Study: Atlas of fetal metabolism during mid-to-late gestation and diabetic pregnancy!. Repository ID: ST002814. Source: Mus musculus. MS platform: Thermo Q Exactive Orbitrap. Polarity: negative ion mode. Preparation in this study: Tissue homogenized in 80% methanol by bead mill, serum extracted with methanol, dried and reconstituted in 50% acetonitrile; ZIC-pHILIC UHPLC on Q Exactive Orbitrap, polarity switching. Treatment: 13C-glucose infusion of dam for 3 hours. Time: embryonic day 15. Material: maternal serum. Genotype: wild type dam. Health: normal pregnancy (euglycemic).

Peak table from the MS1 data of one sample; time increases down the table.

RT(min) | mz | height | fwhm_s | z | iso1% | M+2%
3.30 | 258.9197 | 5.7e4 | 93 | - | - | -
3.30 | 177.0752 | 5.7e4 | 113 | - | - | -
3.30 | 182.9295 | 4.9e4 | 13 | - | - | -
3.30 | 116.9578 | 4.8e4 | 262 | - | - | -
3.30 | 276.9303 | 4.5e4 | 97 | - | - | -
3.30 | 204.0572 | 4.1e4 | 19 | - | - | -
3.30 | 173.9960 | 3.7e4 | 16 | - | - | -
3.30 | 181.9937 | 3.5e4 | 19 | - | - | -
3.30 | 254.0691 | 3.2e4 | 34 | - | - | -
3.30 | 298.9121 | 3.1e4 | 87 | - | - | -
3.30 | 103.0527 | 2.5e4 | 22 | - | - | -
3.30 | 404.0265 | 2.5e4 | 19 | - | - | -
3.30 | 194.9044 | 2.1e4 | 16 | - | - | -
3.30 | 197.0441 | 1.7e4 | 19 | - | - | -
3.30 | 255.0969 | 1.7e4 | 28 | - | - | -
3.36 | 218.1019 | 4.6e5 | 69 | - | - | -
3.36 | 333.0058 | 6.1e4 | 16 | - | - | -
3.36 | 136.9897 | 6.0e4 | 25 | - | - | -
3.36 | 336.8969 | 3.4e4 | 50 | - | - | -
3.36 | 164.9848 | 3.3e4 | 19 | - | - | -
3.36 | 116.0488 | 3.0e4 | 31 | - | - | -
3.36 | 249.0608 | 2.5e4 | 31 | - | - | -
3.36 | 163.0699 | 2.3e4 | 37 | - | - | -
3.36 | 118.0493 | 2.3e4 | 34 | - | - | -
3.36 | 112.0387 | 2.3e4 | 56 | - | - | -
3.41 | 107.0486 | 9.2e4 | 37 | - | - | -
3.41 | 207.0860 | 7.9e4 | 37 | - | - | -
3.46 | 132.0108 | 1.8e5 | 34 | - | - | -
3.46 | 212.0336 | 1.7e5 | 22 | - | - | -
3.46 | 385.9657 | 1.6e5 | 15 | - | - | -
3.46 | 211.9197 | 1.5e5 | 22 | - | - | -
3.46 | 430.0111 | 8.7e4 | 12 | - | - | -
3.46 | 440.0745 | 8.3e4 | 19 | - | - | -
3.46 | 198.9527 | 7.4e4 | 106 | - | - | -
3.46 | 431.1103 | 7.1e4 | 15 | - | - | -
3.46 | 428.1110 | 6.9e4 | 15 | - | - | -
3.46 | 211.9796 | 6.7e4 | 19 | - | - | -
3.46 | 211.9873 | 5.9e4 | 22 | - | - | -
3.46 | 439.0391 | 4.5e4 | 16 | - | - | -
3.46 | 439.0559 | 4.5e4 | 15 | - | - | -
